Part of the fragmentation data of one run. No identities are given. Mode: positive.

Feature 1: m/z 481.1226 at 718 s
441.2935 (100), 144.0787 (59), 95.0865 (49), 284.3208 (49), 347.1781 (48), 410.7548 (48), 478.2235 (48), 310.9482 (47), 479.2534 (47), 235.1230 (46), 359.1311 (46), 401.9288 (45), 453.2328 (45), 226.9554 (44), 441.3757 (44), 442.3337 (44), 243.9510 (42), 345.1970 (42), 362.9240 (42), 439.2792 (42), 478.1713 (42), 222.1420 (41)

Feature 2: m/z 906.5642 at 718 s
226.9518 (100), 903.5639 (40), 634.8732 (21), 362.9229 (18), 702.8694 (18), 498.9012 (16), 904.5581 (15), 566.8860 (14), 158.9602 (13), 770.8508 (13), 294.9376 (12), 605.8882 (11), 325.0693 (10), 427.8542 (10), 838.8278 (10), 494.5591 (9), 173.1515 (8), 284.2537 (8), 447.8931 (8), 460.5456 (8), 430.9080 (8), 129.9859 (8)

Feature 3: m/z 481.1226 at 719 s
441.2907 (100), 372.1612 (60), 442.3021 (60), 442.6686 (56), 443.3273 (47), 479.2273 (46), 257.3024 (45), 411.1017 (42), 393.2105 (39), 474.7957 (39), 475.2772 (39), 478.7981 (39), 226.9584 (38), 209.0430 (37), 411.7154 (37), 343.3653 (36), 217.0986 (35), 335.1942 (35), 475.5679 (35), 122.0928 (34), 200.0939 (33), 362.4464 (33)

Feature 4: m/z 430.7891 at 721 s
226.9510 (100), 158.9610 (20), 227.9566 (9), 311.2958 (8), 109.1402 (6), 415.2629 (6), 360.2182 (6), 184.8961 (5), 142.0861 (5), 262.1392 (5), 294.9470 (5), 428.2461 (5), 317.1273 (5), 429.1727 (5), 296.9590 (4), 362.9373 (4), 385.1502 (4), 228.9628 (4), 428.2939 (4), 429.2609 (4)

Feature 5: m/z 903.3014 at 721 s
226.9510 (100), 770.8449 (32), 901.5396 (28), 634.8718 (21), 702.8680 (20), 362.9230 (19), 265.9594 (17), 901.7087 (16), 566.8829 (13), 835.4684 (13), 430.9681 (13), 885.5400 (12), 158.9677 (12), 498.8979 (12), 369.0464 (11), 568.9788 (11), 592.2799 (11), 294.9402 (11), 268.1116 (10), 828.7857 (10), 839.5289 (10), 859.5358 (10)

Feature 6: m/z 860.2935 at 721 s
226.9520 (100), 362.9207 (34), 265.9642 (24), 592.8080 (21), 723.4926 (18), 199.1043 (17), 278.9370 (17), 723.6161 (17), 496.5760 (16), 597.4739 (16), 689.3554 (16), 791.4578 (16), 438.4899 (15), 494.5557 (15), 190.1643 (15), 392.3035 (15), 516.9557 (15), 857.6813 (15), 388.8422 (15), 645.5281 (15), 690.4009 (15), 431.9148 (14)

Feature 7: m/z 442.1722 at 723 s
397.4287 (100), 439.2404 (99), 207.0737 (96), 439.5146 (90), 286.3086 (81), 315.1617 (75), 439.8425 (74), 341.2002 (68), 427.3315 (68), 227.0184 (65), 331.1690 (65), 135.0072 (62), 243.2890 (62), 369.1495 (62), 226.9494 (60), 266.9688 (60), 440.3811 (60), 439.4669 (59), 201.0410 (54), 310.0013 (53), 440.2224 (53), 439.2935 (50)

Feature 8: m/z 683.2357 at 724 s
226.9476 (100), 496.2741 (24), 543.9658 (24), 614.3663 (23), 119.0855 (22), 305.1705 (22), 198.1225 (21), 640.2946 (20), 436.2435 (20), 146.0683 (19), 456.8201 (19), 274.9326 (19), 295.2020 (19), 353.3761 (19), 262.1036 (18), 297.2812 (18), 355.0692 (18), 447.8888 (18), 578.7856 (18), 362.9277 (18), 614.9373 (18), 681.6274 (18)

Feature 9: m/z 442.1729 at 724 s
439.2407 (100), 103.0442 (92), 236.9943 (92), 439.4543 (85), 407.8195 (83), 439.5046 (76), 372.1726 (73), 439.3283 (73), 183.1007 (70), 203.8358 (70), 399.2274 (70), 440.3351 (70), 358.1548 (65), 158.9618 (64), 182.8692 (64), 375.1696 (64), 395.1427 (64), 216.0939 (62), 440.2557 (62), 371.2402 (61), 261.1283 (58), 440.2850 (56)

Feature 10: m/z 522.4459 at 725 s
270.3149 (100), 520.5745 (81), 455.3023 (79), 503.3076 (62), 122.0972 (55), 520.4033 (53), 389.8552 (50), 464.7021 (50), 388.8477 (47), 479.7828 (46), 268.2999 (45), 403.2026 (45), 185.8861 (44), 442.9743 (44), 242.2873 (42), 499.8942 (42), 520.3386 (42), 462.7649 (41), 319.1435 (40), 330.8512 (40), 417.7382 (40), 241.2723 (39)

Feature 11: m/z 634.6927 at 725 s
226.9509 (100), 430.9162 (66), 362.9265 (38), 158.9642 (33), 569.3186 (18), 498.9050 (16), 363.9299 (14), 401.9328 (10), 566.8829 (10), 618.4217 (10), 591.3113 (9), 227.9563 (8), 177.1127 (7), 122.1587 (7), 291.2385 (7), 295.9445 (6), 431.9166 (6), 558.8364 (6), 568.2856 (6), 322.7911 (6), 506.5330 (6), 228.9595 (6)

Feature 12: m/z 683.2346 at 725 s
226.9534 (100), 613.3520 (65), 256.9609 (64), 158.9844 (56), 665.4813 (56), 303.9063 (53), 158.9647 (52), 505.8165 (51), 505.0693 (48), 230.1145 (47), 341.0164 (47), 392.8869 (47), 515.9424 (47), 614.3552 (47), 638.5484 (47), 199.0986 (46), 265.9634 (46), 311.2992 (46), 447.8888 (45), 510.5543 (45), 617.4471 (45), 647.7546 (45)

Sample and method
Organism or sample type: Cyanobacteria
Mass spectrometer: maXis
Preparation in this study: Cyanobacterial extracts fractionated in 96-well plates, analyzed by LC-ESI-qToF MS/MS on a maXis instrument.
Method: LC-ESI-qToF MS/MS, maXis
Study: Cyanobacteria
